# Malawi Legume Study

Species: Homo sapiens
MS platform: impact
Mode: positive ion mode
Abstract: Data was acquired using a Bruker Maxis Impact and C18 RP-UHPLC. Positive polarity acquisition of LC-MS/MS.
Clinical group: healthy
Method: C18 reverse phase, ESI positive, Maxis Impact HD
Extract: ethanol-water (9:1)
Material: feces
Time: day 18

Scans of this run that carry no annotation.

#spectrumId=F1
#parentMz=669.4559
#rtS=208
622.0297:1.00
669.4576:0.20
227.1671:0.18
330.2066:0.15
623.0325:0.15
509.2735:0.13
667.2834:0.11
288.9969:0.10
381.1088:0.10
365.1347:0.10
254.0328:0.10
354.0830:0.10
614.9404:0.10
558.0239:0.09
292.1228:0.09
171.1158:0.08
233.1521:0.08
263.1557:0.08
500.0198:0.08
639.7899:0.08
475.9918:0.08
487.5897:0.08
END

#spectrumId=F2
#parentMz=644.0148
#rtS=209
644.0101:1.00
337.1028:0.15
149.0571:0.14
642.3423:0.10
485.1375:0.10
602.0341:0.08
641.3467:0.08
640.9950:0.08
315.1077:0.07
329.1825:0.07
290.0495:0.06
306.9798:0.06
139.0368:0.06
460.9918:0.06
615.2051:0.06
617.9686:0.06
120.9775:0.06
334.0895:0.06
514.0177:0.06
561.7579:0.06
571.7679:0.06
502.9232:0.05
END

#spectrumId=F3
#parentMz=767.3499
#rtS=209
519.1943:1.00
767.3441:0.38
343.1656:0.35
765.3398:0.33
622.0342:0.24
642.2482:0.20
353.9919:0.17
381.0499:0.16
536.2397:0.13
520.1995:0.12
550.6838:0.12
641.2540:0.11
457.1375:0.11
527.2311:0.11
334.9948:0.11
691.6099:0.11
747.2875:0.11
417.0131:0.10
571.1727:0.10
643.9385:0.10
457.5320:0.10
623.8994:0.10
END

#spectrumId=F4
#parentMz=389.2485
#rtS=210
389.2509:1.00
87.0462:0.08
291.9420:0.08
133.1045:0.08
309.1058:0.08
328.1022:0.08
373.9673:0.08
274.9313:0.07
349.0038:0.07
244.9318:0.07
224.0964:0.06
233.9173:0.06
237.1370:0.06
358.0904:0.06
360.9906:0.06
129.0767:0.05
264.1233:0.05
290.9199:0.05
298.9696:0.05
272.9356:0.05
357.9722:0.05
205.0381:0.05
END

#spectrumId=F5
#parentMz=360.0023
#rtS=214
163.0749:1.00
105.0323:0.36
164.0792:0.16
201.1286:0.07
84.0788:0.06
134.0726:0.06
293.9346:0.05
332.9763:0.05
121.0347:0.05
301.1369:0.05
127.1478:0.05
167.0359:0.05
209.1141:0.05
195.1040:0.04
141.0873:0.04
345.1988:0.04
136.0742:0.04
280.8292:0.04
END

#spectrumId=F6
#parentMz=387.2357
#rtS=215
387.2363:1.00
215.0134:0.20
367.1214:0.18
99.0431:0.16
75.0465:0.14
157.0278:0.14
371.2060:0.14
231.1051:0.13
104.0467:0.13
374.1991:0.12
146.9978:0.12
228.1185:0.12
299.0478:0.12
121.0979:0.11
154.9446:0.11
215.1403:0.11
332.9388:0.11
342.0306:0.11
363.1754:0.11
186.1441:0.11
189.0743:0.11
201.0479:0.11
END

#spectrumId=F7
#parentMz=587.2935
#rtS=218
343.1643:1.00
344.1659:0.11
END

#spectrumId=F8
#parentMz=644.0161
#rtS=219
644.0123:1.00
337.1109:0.17
640.9882:0.13
149.0592:0.12
462.1949:0.10
602.0236:0.10
396.1599:0.07
291.2036:0.07
163.0843:0.06
282.0673:0.06
312.9850:0.06
546.0217:0.06
642.4942:0.06
187.0098:0.06
640.8905:0.06
322.9136:0.06
399.0750:0.06
595.1905:0.06
200.1378:0.05
638.2944:0.05
241.0301:0.05
497.9990:0.05
END

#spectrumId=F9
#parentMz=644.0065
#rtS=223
644.0109:1.00
334.0999:0.13
640.9972:0.13
197.0120:0.11
602.0316:0.10
507.2654:0.09
149.0596:0.07
262.0405:0.07
641.5077:0.07
505.2384:0.07
263.0952:0.07
315.1321:0.07
605.8073:0.07
423.3036:0.06
434.4915:0.06
533.8871:0.06
541.8146:0.06
188.0065:0.06
177.0256:0.06
270.9800:0.06
463.3059:0.06
538.1508:0.06
END

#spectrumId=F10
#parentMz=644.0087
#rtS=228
644.0137:1.00
149.0588:0.20
554.2601:0.12
640.9974:0.10
435.1117:0.09
602.0120:0.08
641.3056:0.08
215.1475:0.07
484.7783:0.07
141.0247:0.06
445.8417:0.06
598.4643:0.06
162.0595:0.06
379.0332:0.06
642.3196:0.06
176.9981:0.06
365.1401:0.06
640.8123:0.06
291.0470:0.06
368.9482:0.06
483.1770:0.06
509.4261:0.06
END

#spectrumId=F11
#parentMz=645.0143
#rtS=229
645.0146:1.00
337.1044:0.70
149.0624:0.59
641.4921:0.47
249.1538:0.37
329.1947:0.31
520.2287:0.31
288.9886:0.30
587.1695:0.30
311.0756:0.28
600.6135:0.28
602.0284:0.28
222.9020:0.27
479.0946:0.27
498.0957:0.26
554.2721:0.26
602.0771:0.26
560.4183:0.25
622.0718:0.25
196.9230:0.25
556.4877:0.25
390.0965:0.24
END

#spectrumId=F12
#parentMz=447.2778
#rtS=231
407.0455:1.00
445.2369:0.80
161.1310:0.78
272.2915:0.67
360.0196:0.67
440.9998:0.67
81.1015:0.64
95.0859:0.62
439.3995:0.62
99.0806:0.58
354.1002:0.58
285.1121:0.56
337.1296:0.56
304.0746:0.55
351.1808:0.55
112.1067:0.53
222.1042:0.53
182.1322:0.49
257.1299:0.49
296.2420:0.49
249.1836:0.47
286.0634:0.47
END

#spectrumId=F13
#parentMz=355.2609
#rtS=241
355.2659:1.00
119.0867:0.18
145.0987:0.17
173.1299:0.15
337.2573:0.11
95.0871:0.11
137.1323:0.10
203.1364:0.10
161.1346:0.10
245.1541:0.10
235.1708:0.10
353.2733:0.09
209.1539:0.09
105.0692:0.08
273.1796:0.08
187.1493:0.08
333.1429:0.08
159.1128:0.08
139.0727:0.07
314.1252:0.07
262.1764:0.07
261.1960:0.06
END

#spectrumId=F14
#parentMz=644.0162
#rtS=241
644.0118:1.00
149.0595:0.15
180.1023:0.14
641.3233:0.11
308.1113:0.11
641.0157:0.10
602.0341:0.09
309.1179:0.09
353.1458:0.08
382.1051:0.08
538.0055:0.08
200.9013:0.07
603.4345:0.07
150.0642:0.06
234.9202:0.06
231.0283:0.06
206.0847:0.06
489.1042:0.06
642.3281:0.06
282.0849:0.06
337.1104:0.06
234.0086:0.06
END

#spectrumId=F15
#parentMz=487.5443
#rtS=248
487.5470:1.00
197.0154:0.26
105.0353:0.22
415.3306:0.17
365.0528:0.16
427.1066:0.14
407.0679:0.14
427.5084:0.13
241.1107:0.12
482.1529:0.12
433.9307:0.12
471.2367:0.12
199.0603:0.11
229.0729:0.11
243.2117:0.10
398.1560:0.10
368.1336:0.09
395.2559:0.09
125.0954:0.09
142.9385:0.09
256.2171:0.09
259.2101:0.09
END

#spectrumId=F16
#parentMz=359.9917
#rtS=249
163.0756:1.00
358.2629:0.30
105.0317:0.11
164.0772:0.09
137.1291:0.07
336.9143:0.06
324.7185:0.05
136.0016:0.04
245.1563:0.04
327.3255:0.04
END

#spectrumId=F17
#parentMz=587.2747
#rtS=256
343.1650:1.00
587.2815:0.23
344.1765:0.19
462.1928:0.19
463.2072:0.15
464.2209:0.10
585.2781:0.10
211.1206:0.10
465.2286:0.09
346.1907:0.08
331.1618:0.07
337.1044:0.07
404.2000:0.07
558.0182:0.05
228.0566:0.05
307.1423:0.05
421.2252:0.05
299.1776:0.04
392.1933:0.04
END

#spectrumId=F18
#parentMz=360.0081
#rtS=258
163.0762:1.00
105.0332:0.27
149.0596:0.16
164.0781:0.15
309.0092:0.09
195.0127:0.07
160.0486:0.07
326.1098:0.06
146.0968:0.06
159.1198:0.06
81.0676:0.05
133.1010:0.05
157.9728:0.05
259.0511:0.04
292.1431:0.04
105.0161:0.04
179.0723:0.04
267.0415:0.04
358.0061:0.04
END

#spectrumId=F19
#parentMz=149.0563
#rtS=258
149.0591:1.00
105.0328:0.21
106.0363:0.02
77.0325:0.02
124.0159:0.01
END

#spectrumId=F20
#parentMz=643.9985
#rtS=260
149.0611:1.00
180.1070:0.83
641.5002:0.83
297.0135:0.79
263.1403:0.75
641.0168:0.75
506.1645:0.70
590.1953:0.70
337.1059:0.68
485.2679:0.68
208.9220:0.66
330.0501:0.64
407.0714:0.64
642.3248:0.62
267.1624:0.59
602.0035:0.59
467.1245:0.57
241.1075:0.55
641.3129:0.55
300.1440:0.53
574.2513:0.53
607.2507:0.53
END

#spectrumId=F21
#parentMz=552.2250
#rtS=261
529.2120:1.00
530.2189:0.42
413.2357:0.41
395.2264:0.37
337.1167:0.23
493.1943:0.22
396.2199:0.16
494.2018:0.16
490.6969:0.16
315.0715:0.15
382.1802:0.14
431.2552:0.14
530.1685:0.14
511.2019:0.14
81.8780:0.13
255.0883:0.13
85.0663:0.13
384.0967:0.13
496.4503:0.12
545.8176:0.12
275.1454:0.12
426.1709:0.12
END

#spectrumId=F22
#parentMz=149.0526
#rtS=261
105.0333:1.00
77.0404:0.10
119.0189:0.09
88.0165:0.06
END

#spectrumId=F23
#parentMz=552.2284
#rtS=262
529.2139:1.00
530.2098:0.37
511.1992:0.26
431.2393:0.20
395.2332:0.19
337.1005:0.18
413.2392:0.17
531.2163:0.12
396.2350:0.10
432.2499:0.10
231.0635:0.09
529.1320:0.09
163.0761:0.09
408.0679:0.09
384.4306:0.09
175.1518:0.08
493.1980:0.08
111.0785:0.08
185.0139:0.08
513.2052:0.07
236.1319:0.07
320.0638:0.07
END

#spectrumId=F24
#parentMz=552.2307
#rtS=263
529.2144:1.00
431.2460:0.53
511.2034:0.50
413.2339:0.47
395.2178:0.45
493.1921:0.37
530.2175:0.32
512.2161:0.21
414.2423:0.20
531.2130:0.20
488.0652:0.17
449.2572:0.16
407.0578:0.15
512.1769:0.13
532.2120:0.13
379.1905:0.12
148.0013:0.11
549.3471:0.11
185.1227:0.11
337.0940:0.11
338.1265:0.11
357.1703:0.11
END

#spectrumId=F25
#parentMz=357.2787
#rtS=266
357.2756:1.00
163.0766:0.19
135.1179:0.13
355.2834:0.12
215.1796:0.08
161.1335:0.08
147.1193:0.07
95.0842:0.06
203.1801:0.05
339.2672:0.05
159.1140:0.05
163.1497:0.05
195.1444:0.05
289.2122:0.05
275.1954:0.05
249.1846:0.04
181.1205:0.04
211.1395:0.04
202.1658:0.04
145.1063:0.04
247.1703:0.04
123.0816:0.04
END

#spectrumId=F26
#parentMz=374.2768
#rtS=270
355.2625:1.00
356.2661:0.28
374.2768:0.10
239.1796:0.10
213.1643:0.08
254.2022:0.07
245.1534:0.07
145.1003:0.07
337.2505:0.06
199.1465:0.06
159.1160:0.06
227.1789:0.05
357.2693:0.04
185.1320:0.04
END

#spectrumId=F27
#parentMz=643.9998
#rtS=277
149.0594:1.00
334.0910:0.69
640.9800:0.55
337.1110:0.49
136.0045:0.43
353.0642:0.40
602.0262:0.40
365.1279:0.39
391.2380:0.39
315.1319:0.37
332.1767:0.35
427.2363:0.34
501.2235:0.34
611.2302:0.34
623.0822:0.34
443.9753:0.31
594.3463:0.31
146.0029:0.29
630.2588:0.29
257.0196:0.28
473.1602:0.28
236.0955:0.27
END

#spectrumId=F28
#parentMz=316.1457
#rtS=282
149.0592:1.00
150.0622:0.11
105.0330:0.11
END

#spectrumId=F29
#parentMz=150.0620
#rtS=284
105.0320:1.00
150.0613:0.86
132.0022:0.22
106.0316:0.20
122.0156:0.16
80.9942:0.13
140.9488:0.12
110.0071:0.11
116.9915:0.10
95.0509:0.09
125.9442:0.06
END

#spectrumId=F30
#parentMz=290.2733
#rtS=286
242.2445:1.00
231.0711:0.25
143.0880:0.20
268.0932:0.16
280.0321:0.16
189.0973:0.15
233.0909:0.13
209.0172:0.12
160.1215:0.12
189.0685:0.12
143.9612:0.11
210.9547:0.11
216.9951:0.11
243.2483:0.10
194.0851:0.10
258.9255:0.10
159.0472:0.09
193.9284:0.09
215.0236:0.09
243.0380:0.09
177.0208:0.08
END
